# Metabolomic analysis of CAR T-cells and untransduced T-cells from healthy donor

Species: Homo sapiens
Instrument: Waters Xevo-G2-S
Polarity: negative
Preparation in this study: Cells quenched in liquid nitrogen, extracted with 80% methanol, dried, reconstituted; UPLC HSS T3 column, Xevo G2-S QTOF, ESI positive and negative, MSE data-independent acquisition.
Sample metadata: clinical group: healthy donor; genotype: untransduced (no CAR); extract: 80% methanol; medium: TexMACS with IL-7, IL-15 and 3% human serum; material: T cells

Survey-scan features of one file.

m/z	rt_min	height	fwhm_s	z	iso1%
431.218	13.94	6.9e3	4	-	-
581.142	13.94	6.6e3	53	-	-
497.961	13.95	1.9e4	175	-	-
238.081	13.95	5.3e3	8	-	-
706.451	13.95	4.3e3	8	-	-
409.204	13.95	4.0e3	7	-	-
466.883	13.95	3.9e3	34	-	-
450.279	13.97	1.3e4	6	-	-
291.168	13.97	7.7e3	8	-	-
665.142	13.97	7.3e3	124	-	-
378.178	13.97	6.0e3	32	-	-
372.914	13.99	2.7e4	4	-	-
440.904	13.99	2.6e4	4	-	-
191.953	13.99	1.8e4	8	-	-
147.003	13.99	1.8e4	4	-	-
121.035	13.99	1.7e4	4	-	-
508.894	13.99	1.6e4	29	-	-
248.914	13.99	1.2e4	6	-	-
308.917	13.99	9.7e3	6	-	-
187.105	13.99	4.8e3	11	-	-
381.129	13.99	4.0e3	6	-	-
279.171	14.00	6.8e3	12	-	-
398.896	14.00	5.4e3	82	-	-
507.147	14.00	4.4e3	20	-	-
280.992	14.02	2.6e4	23	-	-
346.156	14.02	1.9e4	6	1	32
275.178	14.02	9.8e3	37	-	-
445.165	14.02	9.4e3	37	-	-
390.976	14.02	4.2e3	6	-	-
369.234	14.03	3.5e4	7	-	-
283.146	14.03	1.5e4	60	1	16
311.236	14.03	9.0e3	11	-	-
842.935	14.03	7.7e3	5	-	-
513.154	14.03	6.8e3	35	-	-
496.948	14.03	6.4e3	49	-	-
709.185	14.03	5.9e3	7	-	-
542.944	14.03	5.8e3	134	-	-
900.059	14.03	5.0e3	7	-	-
458.880	14.03	4.0e3	101	-	-
409.323	14.03	3.9e3	10	-	-
319.239	14.05	2.6e4	3	-	-
387.230	14.05	7.7e3	9	-	-
610.933	14.05	4.3e3	115	-	-
679.161	14.05	4.2e3	75	-	-
196.991	14.05	4.0e3	109	-	-
355.209	14.07	7.3e3	34	-	-
322.901	14.07	4.8e3	17	-	-
655.146	14.07	4.7e3	46	-	-
443.260	14.08	1.2e4	4	-	-
659.125	14.08	6.6e3	79	-	-
390.981	14.08	5.4e3	11	-	-
195.057	14.08	4.2e3	11	-	-
482.143	14.08	4.0e3	5	-	-
649.132	14.10	4.9e3	15	-	-
281.175	14.12	1.3e4	4	-	-
230.994	14.12	6.6e3	17	-	-
411.227	14.12	6.0e3	9	-	-
409.199	14.12	4.7e3	14	-	-
295.145	14.14	7.4e3	22	-	-
660.845	14.14	4.1e3	64	-	-
283.111	14.15	1.9e4	12	1	17
319.239	14.17	2.3e4	4	-	-
271.237	14.17	1.6e4	5	-	-
299.233	14.17	1.0e4	4	-	-
469.179	14.17	5.7e3	6	-	-
225.070	14.17	4.3e3	19	-	-
524.998	14.17	4.0e3	50	-	-
343.239	14.19	2.0e4	9	1	23
605.151	14.19	3.9e3	13	-	-
538.333	14.20	8.9e3	13	1	34
421.203	14.20	4.1e3	12	-	-
849.361	14.24	1.4e4	4	-	-
469.174	14.24	5.3e3	50	-	-
463.237	14.24	5.1e3	6	-	-
330.907	14.24	4.7e3	20	-	-
481.381	14.26	3.3e4	4	1	32
512.886	14.26	6.3e3	20	-	-
387.229	14.27	1.2e4	3	-	-
343.236	14.27	9.0e3	6	-	-
276.171	14.27	4.4e3	4	-	-
345.144	14.31	2.7e4	4	-	-
713.111	14.31	3.8e3	7	-	-
660.275	14.32	3.4e4	4	-	-
728.266	14.32	2.2e4	3	-	-
268.993	14.32	6.9e3	17	-	-
962.487	14.32	6.6e3	4	-	-
330.991	14.32	6.4e3	49	-	-
281.152	14.34	2.2e4	13	1	13
416.352	14.34	1.9e4	4	-	-
268.990	14.34	6.6e3	17	-	-
632.340	14.36	3.5e4	4	1	33
700.329	14.36	1.8e4	4	-	-
504.327	14.36	1.6e4	4	-	-
271.238	14.36	1.3e4	4	-	-
656.339	14.36	1.2e4	4	-	-
465.161	14.36	6.5e3	6	-	-
223.108	14.36	4.8e3	17	-	-
343.241	14.38	1.2e4	6	-	-
698.246	14.39	2.6e4	3	-	-
600.224	14.39	2.4e4	5	-	-
840.244	14.39	2.4e4	4	-	-
766.237	14.39	1.9e4	3	-	-
834.228	14.39	1.5e4	4	-	-
908.234	14.39	1.3e4	4	-	-
812.479	14.39	1.2e4	4	-	-
733.384	14.39	1.0e4	4	-	-
593.181	14.39	9.0e3	5	-	-
902.215	14.39	8.9e3	4	-	-
834.464	14.39	8.4e3	4	-	-
1007.165	14.39	7.7e3	4	1	66
285.252	14.39	4.2e3	21	-	-
612.278	14.41	2.5e4	3	-	-
680.270	14.41	1.4e4	4	-	-
279.243	14.41	1.1e4	5	-	-
1284.907	14.41	5.2e3	7	-	-
322.900	14.41	4.1e3	17	-	-
425.162	14.43	4.0e3	14	-	-
319.239	14.44	2.7e4	4	-	-
405.202	14.48	6.7e3	7	-	-
571.367	14.48	6.3e3	4	-	-
443.365	14.50	1.9e4	4	-	-
427.132	14.50	4.3e3	20	-	-
524.296	14.51	1.8e4	4	-	-
381.246	14.51	6.7e3	105	-	-
305.186	14.51	4.7e3	4	-	-
471.128	14.51	4.4e3	8	-	-
677.037	14.51	4.2e3	34	-	-
365.243	14.53	2.5e4	9	1	16
199.177	14.53	2.0e4	4	-	-
269.221	14.53	1.7e4	5	-	-
433.233	14.53	1.0e4	9	-	-
267.160	14.53	7.8e3	6	-	-
368.906	14.53	6.1e3	21	-	-
501.224	14.53	5.1e3	8	-	-
900.061	14.53	5.0e3	15	-	-
342.206	14.53	4.7e3	7	-	-
471.134	14.53	4.7e3	19	-	-
465.118	14.53	4.7e3	6	-	-
595.092	14.53	4.4e3	40	-	-
429.208	14.55	1.4e4	3	-	-
1051.658	14.55	4.9e3	12	1	53
243.205	14.56	1.6e4	5	-	-
588.352	14.56	8.3e3	5	-	-
398.248	14.56	6.8e3	45	-	-
566.927	14.56	4.3e3	11	-	-
401.105	14.58	2.3e4	4	-	-
271.237	14.58	2.2e4	4	-	-
329.280	14.58	2.0e4	4	1	20
656.272	14.58	1.7e4	3	-	-
343.238	14.58	1.2e4	6	-	-
321.253	14.58	1.2e4	6	-	-
1095.687	14.58	4.9e3	13	1	57
493.153	14.58	4.6e3	42	-	-
345.240	14.60	2.1e4	4	-	-
568.284	14.60	1.8e4	4	-	-
632.339	14.60	1.4e4	5	-	-
636.274	14.60	9.1e3	3	-	-
363.229	14.60	8.6e3	12	-	-
1183.743	14.60	7.4e3	12	1	74
700.328	14.60	6.6e3	4	-	-
842.937	14.60	6.5e3	10	-	-
1139.717	14.60	6.1e3	11	1	67
414.986	14.60	4.3e3	109	-	-
257.220	14.60	3.7e3	6	-	-
1227.769	14.62	8.4e3	12	1	74
266.112	14.62	7.0e3	4	-	-
381.242	14.62	6.0e3	7	-	-
1271.796	14.63	1.0e4	12	1	69
593.090	14.63	5.4e3	21	-	-
425.166	14.63	5.0e3	28	-	-
197.033	14.63	3.8e3	49	-	-
476.294	14.65	2.8e4	5	-	-
662.291	14.65	2.7e4	4	-	-
585.364	14.65	2.3e4	4	-	-
269.221	14.65	2.2e4	4	-	-
486.299	14.65	1.1e4	38	1	39
798.269	14.65	9.5e3	4	-	-
1161.492	14.65	9.1e3	4	-	-
363.226	14.65	8.1e3	9	-	-
184.018	14.65	7.5e3	61	-	-
431.221	14.65	3.7e3	7	-	-
999.345	14.67	1.3e4	4	-	-
448.163	14.67	1.2e4	60	-	-
553.287	14.67	1.1e4	25	1	22
645.111	14.67	9.8e3	64	-	-
712.860	14.67	4.1e3	16	-	-
416.353	14.68	3.4e4	4	-	-
389.267	14.68	2.2e4	4	-	-
257.184	14.68	1.1e4	4	-	-
485.085	14.68	1.1e4	5	-	-
661.085	14.68	4.6e3	46	-	-
892.583	14.68	3.8e3	37	-	-
195.060	14.70	5.2e3	49	-	-
527.103	14.70	3.7e3	56	-	-
509.132	14.72	1.4e4	60	-	-
310.186	14.72	7.6e3	14	-	-
713.100	14.72	6.8e3	62	-	-
457.116	14.72	5.5e3	66	-	-
525.104	14.72	5.0e3	71	-	-
361.174	14.72	3.9e3	4	-	-
441.142	14.74	2.1e4	62	1	20
645.349	14.74	8.0e3	49	-	-
433.295	14.75	2.1e4	4	-	-
708.890	14.75	4.5e3	12	-	-
896.887	14.77	4.4e3	13	-	-
539.002	14.77	4.0e3	12	-	-
699.946	14.77	3.8e3	13	-	-
766.930	14.79	1.6e4	13	1	14
761.152	14.79	1.4e4	12	-	-
577.122	14.79	1.1e4	62	-	-
658.356	14.79	1.1e4	4	-	-
834.920	14.79	8.9e3	15	-	-
659.364	14.79	7.8e3	21	-	-
257.220	14.79	7.4e3	8	-	-
119.055	14.79	3.7e3	74	-	-
556.944	14.80	1.9e4	13	-	-
311.355	14.80	1.9e4	35	-	-
477.323	14.80	1.8e4	4	-	-
496.963	14.80	1.8e4	16	-	-
624.931	14.80	1.4e4	14	-	-
760.910	14.80	9.5e3	13	-	-
511.964	14.80	6.7e3	12	-	-
828.902	14.80	6.4e3	15	-	-
829.140	14.80	6.1e3	13	-	-
876.950	14.80	5.7e3	9	-	-
640.905	14.80	5.3e3	7	-	-
897.130	14.80	4.1e3	13	-	-
776.883	14.80	3.9e3	14	-	-
608.339	14.82	2.8e4	5	-	-
698.941	14.82	2.7e4	13	-	-
638.290	14.82	1.9e4	3	-	-
480.326	14.82	1.4e4	4	-	-
676.328	14.82	1.3e4	4	-	-
692.920	14.82	1.2e4	13	-	-
590.499	14.82	1.1e4	4	1	44
862.951	14.82	1.0e4	14	1	23
706.280	14.82	1.0e4	6	-	-
744.318	14.82	7.7e3	4	-	-
902.907	14.82	6.8e3	12	-	-
781.090	14.82	6.2e3	61	-	-
970.900	14.82	4.2e3	9	-	-
580.898	14.82	4.0e3	19	-	-
642.907	14.82	4.0e3	12	-	-
451.101	14.82	4.0e3	63	-	-
449.165	14.84	3.0e4	14	1	18
1065.482	14.84	2.9e4	4	-	-
1055.097	14.86	2.9e4	4	-	-
317.147	14.86	2.8e4	5	-	-
713.498	14.86	2.6e4	4	1	50
425.273	14.86	8.2e3	77	-	-
517.153	14.86	8.2e3	20	-	-
781.484	14.86	4.9e3	4	-	-
558.927	14.86	4.7e3	41	-	-
585.144	14.86	4.0e3	33	-	-
452.293	14.87	2.1e4	4	-	-
205.167	14.87	1.2e4	4	-	-
197.035	14.87	3.9e3	22	-	-
639.457	14.87	3.9e3	10	-	-
565.377	14.89	1.3e4	4	-	-
196.991	14.89	7.0e3	21	-	-
255.100	14.89	5.9e3	7	-	-
712.865	14.89	4.3e3	23	-	-
310.179	14.91	7.1e3	8	-	-
727.509	14.91	6.3e3	11	1	43
526.312	14.92	2.4e4	5	1	35
771.536	14.92	7.7e3	9	1	37
683.482	14.92	5.1e3	12	-	-
283.152	14.92	4.9e3	12	-	-
295.145	14.92	4.1e3	25	-	-
367.258	14.94	2.5e4	7	1	19
250.154	14.94	2.0e4	31	-	-
435.250	14.94	8.4e3	4	-	-
584.142	14.94	6.7e3	68	-	-
298.256	14.94	5.4e3	18	-	-
503.239	14.94	5.3e3	5	-	-
815.564	14.96	7.7e3	8	1	44
535.372	14.96	7.5e3	8	-	-
368.910	14.96	5.4e3	22	-	-
377.211	14.96	4.2e3	12	-	-
425.160	14.96	4.1e3	27	-	-
864.923	14.98	9.9e3	61	-	-
859.591	14.98	6.3e3	6	-	-
507.372	14.98	4.0e3	6	-	-
526.869	14.98	3.8e3	9	-	-
372.915	14.99	2.5e4	4	-	-
147.003	14.99	2.1e4	4	-	-
191.953	14.99	1.9e4	5	-	-
121.035	14.99	1.8e4	4	-	-
306.926	14.99	8.4e3	4	-	-
187.104	14.99	5.6e3	7	-	-
132.874	14.99	5.5e3	5	-	-
235.145	14.99	4.5e3	54	-	-
590.366	15.00	1.2e4	6	-	-
512.897	15.00	6.6e3	39	-	-
677.044	15.00	5.4e3	30	-	-
423.196	15.00	4.7e3	73	-	-
465.332	15.00	4.3e3	21	-	-
279.137	15.02	3.5e4	15	1	14
583.139	15.02	2.9e4	152	-	-
901.583	15.02	9.2e3	5	-	-
946.601	15.02	7.9e3	4	-	-
401.221	15.02	6.1e3	6	-	-
255.098	15.02	5.9e3	33	-	-
551.396	15.02	4.3e3	8	-	-
534.879	15.02	4.0e3	9	-	-
719.118	15.04	1.4e4	129	-	-
1161.490	15.04	1.2e4	3	-	-
310.185	15.04	6.0e3	36	-	-
1285.923	15.04	5.2e3	17	-	-
297.253	15.06	2.7e4	10	-	-
989.626	15.06	1.9e4	4	-	-
365.244	15.06	6.9e3	17	-	-
397.347	15.06	4.0e3	18	-	-
1033.652	15.07	1.9e4	6	-	-
502.311	15.07	1.5e4	7	-	-
269.221	15.07	1.5e4	5	-	-
294.145	15.07	9.2e3	4	-	-
347.126	15.07	4.5e3	8	-	-
570.302	15.07	4.2e3	5	-	-
480.326	15.09	2.5e4	4	1	24
676.329	15.09	2.1e4	4	-	-
1077.683	15.09	1.9e4	4	-	-
1284.918	15.09	1.9e4	15	-	-
744.321	15.09	1.2e4	4	-	-
516.153	15.09	9.1e3	60	-	-
900.056	15.09	4.7e3	24	-	-
850.957	15.09	4.0e3	46	-	-
255.240	15.09	3.8e3	7	-	-
435.191	15.11	2.8e4	4	-	-
634.357	15.11	2.5e4	4	1	31
299.212	15.11	2.3e4	4	-	-
429.174	15.11	2.2e4	4	-	-
651.129	15.11	1.8e4	164	-	-
1121.708	15.11	1.4e4	4	1	51
503.183	15.11	1.4e4	4	-	-
702.347	15.11	1.2e4	4	-	-
506.343	15.11	1.0e4	4	1	44
770.339	15.11	6.6e3	4	-	-
838.330	15.11	4.0e3	4	-	-
526.828	15.12	3.9e3	18	-	-
546.300	15.14	3.4e4	5	-	-
614.292	15.14	1.5e4	6	-	-
682.281	15.14	1.1e4	5	-	-
251.156	15.16	3.8e3	28	-	-
1065.483	15.18	2.2e4	3	-	-
257.221	15.18	1.2e4	5	-	-
496.951	15.18	6.5e3	9	-	-
191.927	15.18	3.7e3	75	-	-
367.248	15.19	4.5e3	31	-	-
664.309	15.21	1.7e4	4	-	-
195.059	15.21	4.7e3	82	-	-
462.895	15.23	5.3e3	56	-	-
368.250	15.24	1.1e4	7	-	-
349.254	15.24	4.9e3	14	-	-
208.929	15.24	4.8e3	47	-	-
457.253	15.26	1.7e4	23	1	21
787.109	15.26	1.0e4	174	-	-
525.242	15.26	4.5e3	23	-	-
419.318	15.26	4.1e3	7	-	-
377.289	15.26	3.8e3	12	-	-
249.973	15.26	3.7e3	25	-	-
378.932	15.28	2.6e4	149	-	-
875.604	15.28	3.9e3	9	1	70
652.132	15.28	3.8e3	72	-	-
747.591	15.30	5.6e3	6	-	-
589.922	15.30	4.3e3	43	-	-
433.143	15.31	6.4e3	180	-	-
294.194	15.31	4.9e3	28	-	-
670.417	15.31	4.9e3	4	-	-
523.147	15.31	4.9e3	64	-	-
702.346	15.33	1.7e4	5	1	42
506.343	15.33	1.6e4	4	-	-
770.336	15.33	1.1e4	4	-	-
274.895	15.33	5.1e3	97	-	-
838.325	15.33	5.1e3	4	-	-
257.101	15.33	4.2e3	9	-	-
330.911	15.33	3.8e3	26	-	-
634.355	15.35	2.7e4	7	1	40
475.192	15.35	1.5e4	266	-	-
351.132	15.35	1.4e4	4	-	-
422.093	15.35	1.0e4	4	-	-
321.222	15.35	7.1e3	60	-	-
395.186	15.35	5.6e3	56	-	-
462.891	15.35	4.5e3	9	-	-
342.210	15.35	3.8e3	26	-	-
420.095	15.36	9.6e3	4	-	-
611.171	15.36	7.5e3	257	-	-
463.343	15.36	4.6e3	8	-	-
389.303	15.36	4.2e3	13	-	-
594.854	15.36	4.0e3	66	-	-
197.034	15.36	4.0e3	29	-	-
206.905	15.38	4.4e3	298	-	-
504.327	15.40	6.5e3	7	-	-
548.040	15.40	5.6e3	11	-	-
532.885	15.40	4.9e3	26	-	-
677.042	15.40	4.7e3	7	-	-
433.331	15.40	4.6e3	33	-	-
429.301	15.42	9.6e3	4	-	-
913.078	15.42	4.7e3	14	-	-
354.223	15.42	3.7e3	17	-	-
